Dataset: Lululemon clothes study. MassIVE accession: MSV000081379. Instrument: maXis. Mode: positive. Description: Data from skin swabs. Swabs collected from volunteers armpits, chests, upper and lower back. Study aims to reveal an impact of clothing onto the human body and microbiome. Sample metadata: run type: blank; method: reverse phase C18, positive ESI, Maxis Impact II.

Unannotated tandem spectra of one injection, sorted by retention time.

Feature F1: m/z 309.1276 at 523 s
TOP, >50%: m/z 309.1320
MID, 4-15%: m/z 162.9074 / 213.8773

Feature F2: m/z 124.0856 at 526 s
TOP, >50%: m/z 124.0875
MID, 4-15%: m/z 96.3532

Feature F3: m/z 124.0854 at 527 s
TOP, >50%: m/z 124.0876
MID, 4-15%: m/z 123.0940 / 124.0594 / 124.1127

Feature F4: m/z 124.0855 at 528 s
TOP, >50%: m/z 124.0887
HIGH, 15-50%: m/z 123.0917
MID, 4-15%: m/z 123.8510 / 123.9441

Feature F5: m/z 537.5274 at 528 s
TOP, >50%: m/z 282.2794 / 537.5351
HIGH, 15-50%: m/z 97.0681 / 281.2905 / 283.2820 / 299.3045 / 363.3240
MID, 4-15%: m/z 207.0852 / 233.0175 / 233.1817 / 250.9008 / 253.0378 / 253.0600 / 279.2083 / 282.3317 / 296.0670 / 389.2453 / 447.2939 / 452.7097 / 519.5112 / 534.6351 / 535.9575

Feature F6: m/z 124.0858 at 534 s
TOP, >50%: m/z 124.0865
MID, 4-15%: m/z 86.5119

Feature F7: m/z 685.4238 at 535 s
TOP, >50%: m/z 87.0593 / 157.0865 / 175.1338 / 189.0543 / 190.8905 / 268.1329 / 290.8170 / 351.2450 / 358.8097 / 399.2454 / 458.7334 / 515.3031 / 592.3809 / 611.2922
HIGH, 15-50%: m/z 329.0923 / 350.7935 / 367.2445 / 417.2753 / 430.0435 / 533.3376 / 553.3290 / 609.3882

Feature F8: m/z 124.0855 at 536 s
TOP, >50%: m/z 124.0858
MID, 4-15%: m/z 123.8887 / 123.9197 / 124.0505

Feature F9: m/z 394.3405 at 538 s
TOP, >50%: m/z 146.1083 / 162.1359 / 241.1865 / 282.8406 / 322.2553 / 323.2442 / 372.2034 / 377.3309
HIGH, 15-50%: m/z 378.9768

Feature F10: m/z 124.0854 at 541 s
TOP, >50%: m/z 124.0888
MID, 4-15%: m/z 95.0714 / 109.0891

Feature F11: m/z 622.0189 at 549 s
TOP, >50%: m/z 115.0761 / 164.9856 / 167.9456 / 208.8916 / 248.9267 / 270.9378 / 296.7937 / 310.9567 / 311.9513 / 587.5334 / 610.3712 / 620.3601
HIGH, 15-50%: m/z 213.1674 / 227.9292 / 290.9390 / 319.2178 / 357.1891 / 393.9720 / 415.9741 / 441.1361 / 516.3383 / 602.4756

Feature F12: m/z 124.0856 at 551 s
TOP, >50%: m/z 124.0863
MID, 4-15%: m/z 83.0555

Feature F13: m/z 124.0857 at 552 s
TOP, >50%: m/z 124.0867
HIGH, 15-50%: m/z 123.0911
MID, 4-15%: m/z 123.9609

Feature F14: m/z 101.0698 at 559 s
TOP, >50%: m/z 101.0715

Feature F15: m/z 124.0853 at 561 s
TOP, >50%: m/z 124.0871
MID, 4-15%: m/z 123.0742 / 123.0963 / 123.9651 / 124.0105 / 124.0415 / 124.1347

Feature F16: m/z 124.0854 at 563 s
TOP, >50%: m/z 124.0879
MID, 4-15%: m/z 112.0415

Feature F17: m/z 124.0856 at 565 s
TOP, >50%: m/z 124.0876
HIGH, 15-50%: m/z 123.0894 / 124.0393
MID, 4-15%: m/z 123.9440 / 124.0635

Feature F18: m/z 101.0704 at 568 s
TOP, >50%: m/z 101.0701
HIGH, 15-50%: m/z 100.1152

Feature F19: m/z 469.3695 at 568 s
TOP, >50%: m/z 469.3748
HIGH, 15-50%: m/z 132.9873 / 133.9859 / 184.8910 / 193.1288 / 287.1880 / 321.1606 / 410.4774 / 433.0100 / 467.3788
MID, 4-15%: m/z 171.8055 / 303.2308 / 335.0807

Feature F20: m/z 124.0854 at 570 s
TOP, >50%: m/z 124.0879
MID, 4-15%: m/z 107.0604

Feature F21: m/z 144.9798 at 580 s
TOP, >50%: m/z 121.9657 / 144.9836
HIGH, 15-50%: m/z 100.1070 / 103.9561 / 123.9572 / 131.9693

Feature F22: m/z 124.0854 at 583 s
TOP, >50%: m/z 124.0874
MID, 4-15%: m/z 107.0646

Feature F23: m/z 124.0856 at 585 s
TOP, >50%: m/z 124.0867
MID, 4-15%: m/z 107.0707

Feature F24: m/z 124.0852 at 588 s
TOP, >50%: m/z 124.0867
HIGH, 15-50%: m/z 123.0903
MID, 4-15%: m/z 123.9657

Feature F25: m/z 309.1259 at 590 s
TOP, >50%: m/z 140.9055 / 179.1068 / 180.9130 / 268.2994 / 290.8274 / 291.2691 / 307.3017
HIGH, 15-50%: m/z 306.8062

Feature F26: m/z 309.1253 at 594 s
TOP, >50%: m/z 309.1299
HIGH, 15-50%: m/z 192.9541
MID, 4-15%: m/z 80.9485 / 82.9449 / 163.0752 / 189.1061 / 275.2688 / 290.7963 / 307.1929 / 307.2557
LOW, <4%: m/z 123.9439 / 160.9586 / 228.0795

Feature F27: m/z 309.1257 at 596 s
TOP, >50%: m/z 82.9451 / 140.9009 / 205.9838 / 207.1287 / 223.1417 / 233.1974 / 240.9705 / 242.8475 / 245.0185 / 253.0669 / 280.8785
HIGH, 15-50%: m/z 222.8800

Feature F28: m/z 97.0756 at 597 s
TOP, >50%: m/z 97.0758

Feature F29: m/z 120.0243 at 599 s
TOP, >50%: m/z 84.9608 / 115.9632 / 116.9732
HIGH, 15-50%: m/z 84.0130 / 86.9441 / 97.0092 / 98.0042 / 101.9386 / 102.9698 / 110.0041 / 111.0194 / 114.9800 / 116.9961 / 117.9575 / 120.0247

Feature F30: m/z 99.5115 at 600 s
TOP, >50%: m/z 79.0169 / 83.9983 / 87.0052 / 88.0019 / 89.0029 / 97.0150 / 98.0061
HIGH, 15-50%: m/z 96.0230 / 96.0777
